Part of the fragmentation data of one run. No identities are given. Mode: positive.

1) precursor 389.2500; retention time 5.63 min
120.076   107
149.021   187
185.162   117
188.065   101
188.096   191
216.018   118
229.092   101
253.850   120
308.700   166
332.133   111
366.163   105
373.069   172
376.054   111
389.252   999

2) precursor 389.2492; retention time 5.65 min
115.077   135
149.024   137
150.092   185
151.109   128
163.117   163
184.056   141
233.024   137
281.113   141
300.109   146
303.145   130
333.062   218
343.079   139
355.041   130
389.249   999

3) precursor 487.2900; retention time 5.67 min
132.078   241
151.116   190
169.131   188
173.076   223
188.142   610
189.147   290
198.056   179
215.138   559
229.132   218
273.155   422
273.183   169
307.029   172
333.060   257
487.289   999

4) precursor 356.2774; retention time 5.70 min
115.080   132
123.074   117
148.951   134
170.096   127
207.107   123
212.037   117
217.069   121
259.023   127
259.059   132
273.029   152
282.102   136
312.227   129
331.231   121
356.278   999

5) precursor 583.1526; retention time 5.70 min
124.089   359
130.049   193
180.073   228
206.153   184
213.120   213
239.097   207
283.334   242
305.069   292
320.185   199
324.059   187
333.061   751
394.178   187
552.924   187
583.156   999

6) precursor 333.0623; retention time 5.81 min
162.022   65
164.063   63
186.166   74
196.089   66
197.129   68
212.089   61
232.048   72
252.794   64
253.102   65
293.118   67
297.280   97
331.215   171
331.242   60
333.061   999

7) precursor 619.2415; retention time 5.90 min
217.130   227
306.932   215
357.111   824
358.107   222
393.968   338
457.974   210
476.002   291
477.992   276
504.177   471
505.181   372
540.006   999
557.163   217
558.014   313
619.244   464

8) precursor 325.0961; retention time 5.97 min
108.044   228
110.033   102
116.056   102
123.044   102
142.061   282
144.039   102
150.121   123
156.011   215
156.078   100
157.013   97
170.099   108
281.094   107
297.070   201
325.094   999

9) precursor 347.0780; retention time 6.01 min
105.067   91
174.998   101
176.984   80
182.058   82
185.080   104
210.999   83
240.104   82
249.078   102
256.089   86
284.319   82
288.271   105
315.122   91
338.057   83
347.078   999

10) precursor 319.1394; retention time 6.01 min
132.006   104
146.098   137
154.965   102
163.059   132
175.113   102
187.067   102
231.118   139
233.142   152
276.837   134
277.129   277
290.920   129
295.075   111
317.149   111
319.138   999

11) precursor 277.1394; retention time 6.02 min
108.043   999
124.085   792
130.065   309
135.022   280
156.011   603
169.123   270
186.032   400
188.056   338
193.982   285
204.041   849
239.062   280
263.067   352
275.167   309
277.140   951

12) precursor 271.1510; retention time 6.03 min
105.008   118
105.069   118
107.974   153
121.028   111
130.093   126
135.002   114
160.120   114
192.032   112
206.053   111
210.160   111
245.109   111
249.084   136
261.117   147
271.153   999

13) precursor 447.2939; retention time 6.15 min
139.037   136
144.048   162
157.102   182
210.186   138
253.958   141
291.042   141
307.183   143
343.083   141
349.149   136
387.056   141
387.114   136
415.237   145
437.122   143
447.294   999

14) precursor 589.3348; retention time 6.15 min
132.082   122
151.052   226
166.055   153
219.114   174
220.123   119
229.151   325
236.140   477
237.138   119
264.130   293
326.208   999
327.202   178
328.217   124
347.079   165
430.225   130

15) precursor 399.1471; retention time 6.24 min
122.073   90
123.074   135
169.090   200
170.096   395
197.081   144
198.095   140
229.073   109
244.094   114
282.081   99
357.134   278
380.094   95
381.972   103
397.221   151
399.147   999

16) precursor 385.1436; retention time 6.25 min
184.071   132
198.102   678
199.104   236
200.113   385
204.042   310
214.095   561
215.122   535
220.034   165
253.072   246
262.061   152
266.092   194
383.125   161
383.240   542
385.143   999

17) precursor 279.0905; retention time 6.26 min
108.045   133
117.069   116
121.102   111
124.086   178
125.089   159
149.024   130
160.122   113
163.051   179
196.089   114
204.040   324
233.088   111
274.108   120
277.144   188
279.090   999

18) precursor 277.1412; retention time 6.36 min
95.053   308
108.044   999
124.009   304
124.082   769
137.021   308
138.054   304
145.047   282
146.050   430
156.012   686
193.055   248
204.040   981
213.111   821
219.172   348
244.988   291

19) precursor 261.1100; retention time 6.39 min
107.053   128
114.095   126
131.003   165
131.085   160
151.014   108
161.042   87
169.019   167
174.026   89
175.030   113
192.027   83
229.079   110
255.135   95
259.134   99
261.111   999

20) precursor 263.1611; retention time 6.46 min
102.996   126
107.079   120
136.078   148
146.064   142
151.009   256
167.079   144
185.128   110
189.164   132
196.950   130
213.112   142
230.135   120
261.116   162
261.131   302
263.161   999

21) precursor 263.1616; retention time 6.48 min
100.991   110
143.081   102
151.005   141
153.014   172
167.025   118
169.018   120
179.060   114
216.051   126
218.997   116
229.165   116
238.912   104
248.087   128
251.055   124
263.162   999

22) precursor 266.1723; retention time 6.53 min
97.035   128
112.991   150
143.972   195
149.012   110
170.081   116
209.057   164
217.095   166
220.129   141
233.152   119
245.109   148
255.100   116
264.133   130
264.169   155
266.173   999

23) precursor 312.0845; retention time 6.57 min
108.041   370
125.015   281
133.096   318
156.011   322
156.078   999
158.079   292
173.056   392
173.989   274
178.059   274
183.149   374
245.109   500
249.109   281
273.135   455
274.133   289

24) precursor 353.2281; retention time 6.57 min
122.100   185
183.143   174
192.032   194
197.947   168
209.167   188
228.038   174
247.155   177
317.122   180
333.088   171
337.129   174
338.189   313
350.156   171
351.216   330
353.230   999

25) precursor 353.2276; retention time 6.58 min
96.054   138
111.049   132
215.067   115
237.121   122
239.075   119
244.071   113
256.174   124
309.071   119
319.203   132
335.117   124
351.051   126
351.136   148
351.218   167
353.227   999

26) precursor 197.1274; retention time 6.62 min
112.113   146
115.971   155
117.071   155
126.057   158
133.052   172
137.130   151
154.071   213
160.949   194
177.005   151
179.016   146
189.014   158
189.052   163
195.152   148
197.128   999

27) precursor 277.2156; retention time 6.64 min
91.053   225
107.088   267
110.060   275
124.085   480
131.081   233
144.084   252
156.015   999
184.061   275
186.029   366
248.880   255
251.094   252
252.090   278
275.160   240
277.218   366

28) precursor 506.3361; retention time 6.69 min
185.068   234
188.050   174
199.034   219
259.004   174
267.071   174
271.113   204
285.087   216
330.122   347
361.136   189
372.252   216
387.165   177
400.969   219
410.185   198
506.337   999

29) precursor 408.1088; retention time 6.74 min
117.069   126
136.071   132
148.026   114
167.020   114
177.113   140
204.077   114
233.043   114
251.191   128
270.925   128
286.963   136
346.113   142
348.113   118
349.156   134
408.113   999

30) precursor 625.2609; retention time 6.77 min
158.057   164
213.784   156
229.153   188
247.071   154
273.133   523
280.142   482
289.935   201
308.139   192
309.146   212
351.953   173
413.973   192
498.711   154
622.028   999
623.034   608

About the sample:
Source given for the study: mixed oral bacterial isolates
Acquired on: maXis
Material: biofilm extract
Project: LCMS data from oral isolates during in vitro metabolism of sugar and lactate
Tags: oral bacteria
